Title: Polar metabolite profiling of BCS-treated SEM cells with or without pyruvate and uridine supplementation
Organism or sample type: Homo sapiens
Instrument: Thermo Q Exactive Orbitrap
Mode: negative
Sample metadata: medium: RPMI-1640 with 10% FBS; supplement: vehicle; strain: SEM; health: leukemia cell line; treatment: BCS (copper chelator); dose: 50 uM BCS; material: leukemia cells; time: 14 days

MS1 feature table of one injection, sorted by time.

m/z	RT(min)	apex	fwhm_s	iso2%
294.960	3.66	1.2e6	45	-
101.024	3.66	9.9e5	13	-
73.029	3.66	6.6e5	9	-
260.923	3.66	6.0e5	32	-
106.995	3.66	5.6e5	9	-
164.018	3.66	4.9e5	12	-
130.023	3.66	4.8e5	7	-
92.014	3.66	4.2e5	19	-
384.943	3.66	3.5e5	17	-
229.954	3.68	5.6e5	26	-
427.177	3.68	2.5e5	10	-
114.968	3.71	1.1e6	41	-
154.994	3.71	5.2e5	7	-
175.025	3.71	4.8e5	110	-
291.949	3.71	4.0e5	15	-
395.925	3.73	3.8e5	6	-
383.950	3.73	6.1e5	9	-
87.996	3.73	5.5e5	9	-
302.966	3.73	4.0e5	11	-
128.964	3.76	8.8e5	31	-
99.009	3.76	8.8e5	12	-
139.963	3.78	4.0e5	25	-
229.999	3.78	3.5e5	6	-
293.967	3.80	1.3e6	40	-
618.958	3.80	6.4e5	15	-
824.911	3.81	1.2e6	15	-
106.996	3.81	1.2e6	10	-
87.996	3.81	7.3e5	7	-
394.769	3.83	9.7e5	6	-
201.021	3.83	8.5e5	7	-
243.989	3.83	3.5e5	9	-
152.939	3.83	3.4e5	15	-
230.946	3.86	1.1e6	35	-
174.002	3.86	7.9e5	9	-
178.996	3.86	7.1e5	10	-
394.746	3.88	1.0e6	8	-
152.984	3.88	9.5e5	6	-
231.955	3.88	6.6e5	6	-
307.129	3.88	3.4e5	6	-
235.977	3.90	8.5e5	10	-
205.974	3.90	7.0e5	7	-
394.882	3.92	1.1e6	12	-
259.970	3.93	1.2e6	15	-
416.946	3.93	7.2e5	3	-
229.999	3.93	5.5e5	6	-
197.006	3.93	5.4e5	6	-
139.023	3.95	9.3e5	10	-
202.987	3.95	9.2e5	7	-
185.960	3.95	9.1e5	37	-
394.743	4.00	7.8e5	13	-
153.988	4.00	1.3e6	25	-
212.018	4.00	1.3e6	16	-
82.996	4.00	8.3e5	6	-
262.983	4.02	1.0e6	4	-
184.023	4.03	1.1e6	25	-
164.018	4.03	9.2e5	13	-
167.988	4.03	7.5e5	12	-
258.025	4.07	9.8e5	14	-
307.015	4.07	7.6e5	9	-
303.957	4.07	5.3e5	7	-
129.019	4.08	1.0e6	10	-
228.008	4.08	7.6e5	16	-
153.039	4.08	5.6e5	9	-
260.013	4.09	5.9e5	16	-
139.023	4.10	1.3e6	6	-
150.002	4.10	9.5e5	15	-
199.991	4.12	1.2e6	12	-
229.999	4.12	1.2e6	7	-
138.942	4.12	8.1e5	7	-
205.974	4.15	1.3e6	12	-
214.995	4.15	1.3e6	6	-
335.016	4.15	1.2e6	7	-
200.013	4.15	1.1e6	18	-
108.003	4.15	9.2e5	18	-
306.842	4.15	6.9e5	5	-
198.002	4.17	1.3e6	25	-
212.018	4.17	9.2e5	6	-
263.973	4.17	7.9e5	9	-
350.953	4.19	4.9e5	10	-
154.993	4.20	1.3e6	10	-
202.987	4.20	1.2e6	9	-
222.982	4.20	1.2e6	7	-
188.984	4.25	1.2e6	7	-
243.985	4.25	1.2e6	7	-
139.023	4.25	1.2e6	6	-
189.979	4.25	1.0e6	12	-
241.974	4.25	7.9e5	6	-
138.942	4.27	8.7e5	6	-
257.937	4.29	1.3e6	9	-
303.957	4.29	6.0e5	6	-
200.013	4.30	1.3e6	6	-
164.018	4.30	1.1e6	10	-
273.965	4.31	4.0e5	12	-
151.994	4.32	1.1e6	10	-
275.012	4.32	8.1e5	5	-
214.995	4.34	1.1e6	15	-
278.983	4.37	1.2e6	9	-
246.985	4.39	9.4e5	10	-
243.989	4.41	7.6e5	20	-
108.003	4.42	9.1e5	9	-
